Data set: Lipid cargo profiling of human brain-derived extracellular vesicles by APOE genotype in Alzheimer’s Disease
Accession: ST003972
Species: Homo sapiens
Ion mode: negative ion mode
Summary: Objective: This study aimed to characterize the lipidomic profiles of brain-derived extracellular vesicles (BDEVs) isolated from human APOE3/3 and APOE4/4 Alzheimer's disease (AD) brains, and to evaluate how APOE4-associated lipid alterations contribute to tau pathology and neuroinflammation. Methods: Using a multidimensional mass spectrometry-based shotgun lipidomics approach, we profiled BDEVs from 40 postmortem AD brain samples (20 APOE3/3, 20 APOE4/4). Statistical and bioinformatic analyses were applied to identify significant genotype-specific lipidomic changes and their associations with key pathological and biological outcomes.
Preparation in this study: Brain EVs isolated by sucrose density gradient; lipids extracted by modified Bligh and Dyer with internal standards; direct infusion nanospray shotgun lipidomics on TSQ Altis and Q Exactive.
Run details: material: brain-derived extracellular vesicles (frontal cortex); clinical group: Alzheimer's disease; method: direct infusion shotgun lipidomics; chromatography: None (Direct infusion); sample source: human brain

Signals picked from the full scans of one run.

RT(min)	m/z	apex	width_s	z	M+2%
0.03	694.959	8.1e5	3	1	-
0.03	661.547	6.4e5	2	1	-
0.03	689.578	3.3e5	2	1	-
0.03	665.520	2.0e5	2	-	-
0.03	735.599	1.4e5	2	-	-
0.03	644.961	6.5e5	3	-	-
0.03	603.477	6.2e5	3	-	-
0.03	633.515	4.4e5	3	1	-
0.03	631.509	4.3e5	3	1	47
0.03	673.519	4.2e5	4	1	43
0.03	693.551	3.8e5	2	1	-
0.03	718.614	3.6e5	4	1	-
0.03	659.540	3.6e5	3	1	-
0.03	707.567	3.6e5	3	1	-
0.03	679.536	3.5e5	3	-	-
0.03	746.646	2.5e5	4	-	-
0.03	730.651	2.4e5	4	1	-
0.03	675.562	2.4e5	2	-	-
0.03	647.531	2.1e5	2	-	-
0.03	714.655	2.1e5	3	1	-
0.03	704.598	2.0e5	3	-	-
0.03	721.583	2.0e5	2	-	-
0.03	637.542	1.8e5	5	-	-
0.03	716.635	1.7e5	4	-	-
0.03	705.436	1.6e5	4	-	-
0.03	742.687	1.6e5	4	1	-
0.03	676.518	1.4e5	3	-	-
0.03	744.666	1.3e5	4	-	-
0.03	700.639	1.3e5	4	-	-
0.03	658.592	1.3e5	4	-	-
0.03	760.661	1.3e5	9	-	-
0.03	731.526	1.1e5	3	-	-
0.03	717.509	1.1e5	4	-	-
0.03	728.671	1.1e5	4	-	-
0.03	773.572	1.0e5	3	-	-
0.03	759.557	1.0e5	3	-	-
0.03	709.509	9.7e4	2	-	-
0.04	627.561	5.5e5	19	-	-
0.04	702.619	3.1e5	4	1	-
0.04	620.568	2.8e5	4	-	-
0.04	686.624	2.2e5	3	-	-
0.04	732.630	1.5e5	4	-	-
0.04	688.603	1.4e5	4	-	-
0.04	772.697	1.3e5	4	-	-
0.04	731.577	1.2e5	5	-	-
0.04	752.559	1.2e5	4	-	-
0.04	770.718	1.1e5	4	-	-
0.04	701.551	1.0e5	4	-	-
0.05	599.530	6.2e5	20	-	-
0.05	758.682	2.3e5	4	1	-
0.05	774.677	2.0e5	4	1	-
0.05	786.713	1.7e5	5	1	-
0.05	674.587	1.3e5	5	-	-
0.05	802.708	1.1e5	5	-	-
0.05	745.669	1.1e5	4	-	-
0.06	659.504	1.7e5	4	-	-
0.06	747.649	1.0e5	4	-	-
0.06	780.592	1.0e5	8	-	-
0.08	796.563	2.6e5	4	-	-
0.08	832.609	1.0e5	5	-	-
0.10	837.549	4.1e5	6	-	-
0.10	826.559	1.3e5	14	-	-
0.10	752.560	1.0e5	4	-	-
0.10	868.608	1.0e5	7	-	-
0.13	859.536	1.3e5	9	-	-
0.13	821.536	1.0e5	10	-	-
0.14	818.490	6.4e5	19	1	27
0.14	792.557	1.6e5	8	-	-
0.14	810.566	1.4e5	9	-	-
0.14	818.549	1.3e5	17	-	-
0.14	848.656	1.2e5	3	-	-
0.14	564.344	9.9e4	13	-	-
0.14	876.590	9.7e4	15	-	-
0.15	597.430	1.1e5	19	-	-
0.21	870.552	1.1e5	12	-	-
0.25	596.358	9.9e4	24	-	-
0.27	752.560	1.2e5	18	1	-
0.28	808.668	1.1e5	10	-	-
0.28	842.551	1.1e5	6	-	-
0.28	758.572	9.7e4	5	-	-
0.29	656.512	9.9e4	16	-	-
0.30	886.655	9.8e4	14	-	-
0.30	859.533	1.2e5	9	-	-
0.37	810.566	1.6e5	11	-	-
0.37	795.573	1.2e5	4	-	-
0.37	796.601	1.0e5	21	-	-
0.38	779.580	2.7e5	16	-	-
0.38	826.680	1.9e5	5	-	-
0.39	918.665	4.3e5	4	1	-
0.39	796.562	4.2e5	3	-	-
0.39	830.521	2.7e5	4	-	-
0.39	827.561	2.6e5	14	-	-
0.39	850.648	2.3e5	8	-	-
0.39	840.534	2.2e5	3	-	-
0.39	620.943	1.7e5	25	-	-
0.39	792.556	1.5e5	5	-	-
0.39	712.989	1.4e5	5	-	-
0.39	880.611	1.3e5	6	-	-
0.39	660.236	1.2e5	77	-	-
0.39	890.603	1.2e5	6	-	-
0.39	866.521	1.1e5	3	-	-
0.39	847.627	1.1e5	21	-	-
0.39	886.655	1.0e5	5	-	-
0.39	781.573	9.8e4	25	-	-
0.40	744.556	4.4e5	116	1	-
0.40	807.553	2.5e5	4	-	-
0.40	878.667	2.2e5	4	-	-
0.40	818.583	1.9e5	21	-	-
0.40	824.663	1.6e5	16	-	-
0.40	739.510	1.5e5	5	-	-
0.40	842.550	1.3e5	21	-	-
0.40	644.503	1.1e5	11	-	-
0.40	819.616	9.9e4	3	-	-
0.41	808.668	1.2e5	17	-	-
0.44	728.562	4.0e5	29	-	-
0.44	857.542	2.4e5	21	1	68
0.44	833.649	1.5e5	5	-	-
0.44	830.552	1.5e5	10	-	-
0.44	804.540	1.3e5	19	-	-
0.44	632.205	1.3e5	14	-	-
0.44	807.503	1.2e5	17	-	-
0.44	587.319	1.2e5	32	-	-
0.44	878.631	1.2e5	3	-	-
0.44	868.536	1.1e5	8	-	-
0.44	651.477	1.1e5	10	-	-
0.44	557.308	1.1e5	48	-	-
0.44	808.528	1.0e5	26	-	-
0.44	826.560	1.0e5	17	-	-
0.45	752.561	1.6e5	6	-	-
0.45	900.527	1.3e5	44	-	-
0.45	859.628	1.1e5	8	-	-
0.45	851.529	9.7e4	12	-	-
0.46	776.562	2.9e5	21	-	-
0.46	743.544	2.1e5	35	-	-
0.46	717.528	1.8e5	5	-	-
0.46	723.498	1.6e5	14	-	-
0.46	835.648	1.2e5	5	-	-
0.46	916.620	1.0e5	6	-	-
0.46	866.520	9.8e4	9	-	-
0.47	769.536	1.9e6	30	-	-
0.47	820.565	7.8e5	17	-	-
0.47	837.549	6.8e5	93	-	-
0.47	816.533	6.2e5	6	-	-
0.47	792.533	5.7e5	30	-	-
0.47	774.545	5.6e5	21	-	-
0.47	856.539	5.0e5	17	-	-
0.47	767.543	3.8e5	17	-	-
0.47	888.565	3.5e5	13	-	-
0.47	796.562	3.3e5	3	-	-
0.47	802.522	3.2e5	20	-	-
0.47	915.644	2.7e5	17	-	-
0.47	822.563	2.5e5	28	-	-
0.47	763.526	2.3e5	4	1	61
0.47	810.567	2.2e5	7	1	-
0.47	725.997	2.1e5	5	-	-
0.47	798.553	2.1e5	35	-	-
0.47	738.504	2.1e5	29	2	-
0.47	792.555	2.0e5	6	-	-
0.47	872.531	1.7e5	5	-	-
0.47	876.652	1.7e5	5	-	-
0.47	712.487	1.6e5	12	-	-
0.47	911.566	1.5e5	10	1	-
0.47	874.675	1.5e5	5	-	-
0.47	752.559	1.4e5	10	-	-
0.47	784.510	1.4e5	14	-	-
0.47	659.520	1.4e5	6	-	-
0.47	881.521	1.4e5	13	-	-
0.47	850.667	1.4e5	25	-	-
0.47	845.538	1.3e5	15	-	-
0.47	872.640	1.3e5	8	-	-
0.47	854.521	1.3e5	20	-	-
0.47	753.564	1.3e5	16	-	-
0.47	806.571	1.3e5	11	-	-
0.47	861.680	1.3e5	10	-	-
0.47	800.509	1.2e5	75	-	-
0.47	772.535	1.2e5	16	-	-
0.47	841.537	1.1e5	13	-	-
0.47	931.639	1.1e5	12	-	-
0.47	745.523	1.1e5	4	-	-
0.47	889.582	1.1e5	34	-	-
0.47	711.627	1.1e5	28	-	-
0.47	724.530	1.1e5	8	-	-
0.47	884.570	1.0e5	26	-	-
0.47	779.544	1.0e5	18	-	-
0.47	565.440	9.8e4	34	-	-
0.47	755.580	9.8e4	11	-	-
0.47	874.583	9.7e4	12	-	-
0.48	795.573	1.1e5	14	-	-
0.48	821.536	1.0e5	10	-	-
0.49	614.310	9.9e4	14	-	-
0.50	791.543	3.2e5	34	-	-
0.50	725.495	2.1e5	8	-	-
0.50	812.663	1.4e5	12	-	-
0.50	850.524	1.4e5	21	-	-
0.50	870.552	1.4e5	6	-	-
0.50	831.525	1.4e5	15	-	-
0.50	827.683	1.4e5	12	-	-
0.50	619.417	1.3e5	37	-	-
0.50	788.583	1.1e5	6	-	-
0.50	596.358	1.0e5	12	-	-
